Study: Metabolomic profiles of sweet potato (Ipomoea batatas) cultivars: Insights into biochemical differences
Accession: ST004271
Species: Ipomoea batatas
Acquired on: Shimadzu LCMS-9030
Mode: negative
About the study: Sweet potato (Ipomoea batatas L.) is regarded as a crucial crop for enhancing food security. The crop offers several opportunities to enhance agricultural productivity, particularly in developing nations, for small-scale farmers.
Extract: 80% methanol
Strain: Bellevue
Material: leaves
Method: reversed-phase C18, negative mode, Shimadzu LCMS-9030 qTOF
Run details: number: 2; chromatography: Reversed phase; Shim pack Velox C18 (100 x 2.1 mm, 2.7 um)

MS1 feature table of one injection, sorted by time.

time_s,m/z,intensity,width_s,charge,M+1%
434,595.5411,1.5e3,2,-,-
434,596.9785,1.1e3,6,1,51
434,595.8486,1.0e3,6,-,-
434,580.0335,1.4e3,6,-,-
434,579.5181,1.3e3,7,-,-
434,580.4788,1.2e3,3,2,84
434,596.4161,2.5e3,7,-,-
434,595.6130,1.8e3,4,-,-
434,597.4534,1.4e3,2,2,45
434,595.9122,1.4e3,2,-,-
434,580.8410,1.1e3,10,-,-
434,597.4104,1.0e3,6,-,-
434,597.0360,1.7e3,4,1,35
434,579.9139,1.4e3,2,-,-
434,596.0220,1.4e3,4,-,-
434,581.0748,1.4e3,2,-,-
434,595.9381,1.1e3,3,-,-
434,596.9459,1.0e3,2,-,-
434,596.8052,1.0e3,7,-,-
435,595.9564,2.1e3,2,-,-
435,579.0823,1.4e3,5,-,-
435,597.1030,1.1e3,2,1,35
435,596.1496,1.3e3,1,2,57
435,596.9156,1.3e3,4,-,-
435,596.7451,1.1e3,5,-,-
435,580.8086,9.4e2,8,-,-
435,596.5733,1.5e3,3,-,-
435,580.0614,1.4e3,1,3,117
435,596.8331,9.8e2,7,-,-
435,596.0988,9.4e2,6,-,-
435,579.8446,2.4e3,2,-,-
435,596.1267,1.5e3,2,-,-
435,597.4447,1.2e3,4,-,-
435,595.1800,3.6e3,2,-,-
435,581.4345,1.2e3,2,-,-
435,596.8665,1.1e3,9,-,-
436,664.2812,3.4e3,9,1,32
436,596.4493,3.3e3,3,-,-
436,595.9915,1.9e3,2,-,-
436,580.1668,1.7e3,2,-,-
436,595.8825,1.5e3,2,-,-
436,595.7074,1.5e3,1,1,47
436,595.5272,1.1e3,3,-,-
436,596.2179,2.7e3,2,-,-
436,715.2586,2.2e3,10,1,40
436,805.2052,1.6e3,2,1,56
436,653.2542,1.1e3,10,-,-
436,596.7763,9.6e2,6,-,-
436,580.1078,1.6e3,4,-,-
436,580.4241,2.0e3,2,-,-
436,731.2654,1.8e3,8,1,41
437,799.2537,1.2e3,5,-,-
437,312.1723,4.0e3,14,-,-
437,515.2002,2.6e3,23,-,-
437,581.4156,1.9e3,3,1,29
437,580.4354,3.8e3,1,-,-
437,434.1845,1.2e3,6,-,-
437,493.1362,1.5e3,5,-,-
437,425.2704,1.5e3,4,-,-
437,580.5209,1.1e3,4,-,-
437,595.1718,2.7e3,2,-,-
437,951.4799,2.6e3,3,1,76
437,595.5555,1.7e3,3,-,-
437,580.8764,1.4e3,2,-,-
437,595.4081,1.4e3,3,-,-
437,398.2306,1.1e3,4,-,-
437,581.1128,9.5e2,6,-,-
438,553.3165,2.1e3,4,1,51
438,130.9438,1.8e3,7,-,-
438,719.2592,1.8e3,5,1,65
438,406.1463,1.5e3,6,-,-
438,375.1488,1.4e3,4,-,-
438,657.3686,3.0e3,5,1,44
438,427.1446,2.4e3,5,-,-
438,464.1519,2.0e3,4,-,-
438,579.5849,1.7e3,3,-,-
438,579.6665,1.4e3,3,3,85
438,580.7185,1.2e3,2,-,-
438,132.9232,1.0e3,6,-,-
438,580.9536,1.0e3,9,-,-
438,117.9281,9.8e2,4,-,-
438,453.1964,9.4e2,7,-,-
438,648.2769,2.8e3,10,-,-
438,112.9854,1.1e3,6,-,-
438,441.2538,3.4e3,5,-,-
438,811.4995,2.4e3,5,-,-
438,144.9232,1.2e3,6,-,-
438,581.0740,1.1e3,5,-,-
438,595.1317,1.1e3,1,-,-
438,265.1483,9.8e2,5,-,-
439,533.2900,2.7e3,6,-,-
439,579.7983,1.3e3,2,-,-
439,581.1480,1.1e3,10,-,-
439,567.2861,1.9e3,8,1,36
439,640.3700,1.8e3,5,-,-
439,463.2473,1.6e3,8,1,31
439,440.2505,1.5e3,5,-,-
439,583.2888,1.5e3,10,-,-
439,535.3868,1.4e3,5,1,44
439,597.0008,1.3e3,4,-,-
439,581.0120,1.1e3,4,-,-
439,426.1523,1.5e3,4,-,-
439,649.2764,1.4e3,10,-,-
439,580.3939,1.3e3,1,-,-
439,581.4328,1.5e3,3,-,-
439,579.9938,1.5e3,1,-,-
439,596.0409,1.1e3,1,-,-
439,596.4279,2.9e3,2,-,-
440,100.9331,3.0e3,7,-,-
440,580.4114,2.1e3,2,-,-
440,812.5014,1.0e3,4,-,-
440,580.1395,2.2e3,8,-,-
440,475.2633,1.6e3,5,-,-
440,579.1819,3.4e3,2,-,-
440,395.2209,1.6e3,4,-,-
440,506.3268,1.6e3,5,-,-
440,445.8690,9.6e2,1,-,-
440,445.3867,3.2e3,1,-,-
440,596.1830,1.1e3,4,-,-
440,442.2580,1.1e3,8,-,-
440,579.4007,1.1e3,3,-,-
440,612.2546,9.4e2,2,-,-
440,580.1009,9.4e2,1,-,-
440,501.2249,3.5e3,4,1,26
440,576.3328,1.4e3,10,-,-
440,485.2791,1.2e3,8,-,-
441,477.1800,1.5e3,1,-,-
441,580.1677,1.1e3,2,-,-
441,596.2401,9.8e2,2,-,-
441,581.2112,2.5e3,4,1,25
441,595.4155,2.0e3,5,-,-
441,476.5092,1.0e3,3,-,-
441,476.8337,9.4e2,4,-,-
441,134.8943,2.4e3,7,-,-
441,596.4138,2.0e3,3,-,-
441,476.9810,1.3e3,1,-,-
441,580.3900,9.6e2,4,-,-
441,579.4109,1.8e3,4,-,-
441,503.1961,1.5e3,5,-,-
441,477.7641,1.1e3,7,-,-
442,586.1635,1.4e3,19,1,44
442,434.3416,1.3e3,4,-,-
442,445.1284,1.0e3,3,-,-
442,545.2730,3.2e3,8,-,-
442,595.1786,3.0e3,5,-,-
442,945.5106,1.7e3,6,-,-
442,559.2019,1.1e3,4,1,49
442,477.4036,2.3e3,3,-,-
442,915.4735,1.6e3,2,-,-
442,445.0928,1.3e3,2,-,-
442,585.1554,1.2e3,5,-,-
442,607.1990,1.0e3,9,-,-
442,508.2773,3.9e3,9,1,25
442,579.2023,2.3e3,2,-,-
442,477.4344,1.5e3,3,-,-
443,954.5715,1.1e3,6,-,-
443,566.1350,2.4e3,18,-,-
443,533.1623,2.3e3,11,1,37
443,548.1676,2.1e3,11,-,-
443,447.6941,2.0e3,8,-,-
443,599.1710,1.3e3,12,-,-
443,448.4789,9.7e2,9,-,-
443,910.5243,2.1e3,6,-,-
443,446.0802,1.7e3,1,-,-
443,902.4702,1.4e3,4,-,-
443,447.9552,1.0e3,6,-,-
443,613.1503,9.7e2,9,-,-
443,445.1605,3.2e3,5,-,-
443,446.8377,2.8e3,10,1,31
443,278.2211,2.8e3,14,-,-
443,476.2084,1.6e3,2,-,-
443,448.1145,1.4e3,12,-,-
443,477.1392,1.0e3,3,-,-
443,446.7469,3.8e3,11,-,-
443,445.1525,2.8e3,1,-,-
443,867.4826,1.0e3,6,-,-
444,944.5061,3.1e3,7,-,-
444,901.4648,2.2e3,6,-,-
444,445.6210,2.2e3,3,-,-
444,476.3849,1.6e3,10,-,-
444,579.4458,1.3e3,2,-,-
444,445.1092,1.1e3,2,-,-
444,447.1460,2.0e3,13,-,-
444,447.6101,1.9e3,15,-,-
444,579.1937,2.4e3,3,-,-
444,477.3992,2.2e3,2,-,-
444,447.5491,1.6e3,3,3,53
444,596.1625,9.4e2,3,-,-
444,922.5239,3.0e3,6,-,-
444,447.3719,1.5e3,10,-,-
444,974.4054,1.3e3,11,1,82
444,279.1629,1.3e3,3,-,-
444,477.1073,1.0e3,3,-,-
445,446.7220,3.7e3,10,-,-
445,447.5806,2.1e3,9,3,42
445,950.4886,2.0e3,6,-,-
445,447.0022,2.0e3,13,-,-
445,448.0469,1.4e3,13,-,-
445,447.1226,1.3e3,11,-,-
445,595.1313,1.1e3,1,-,-
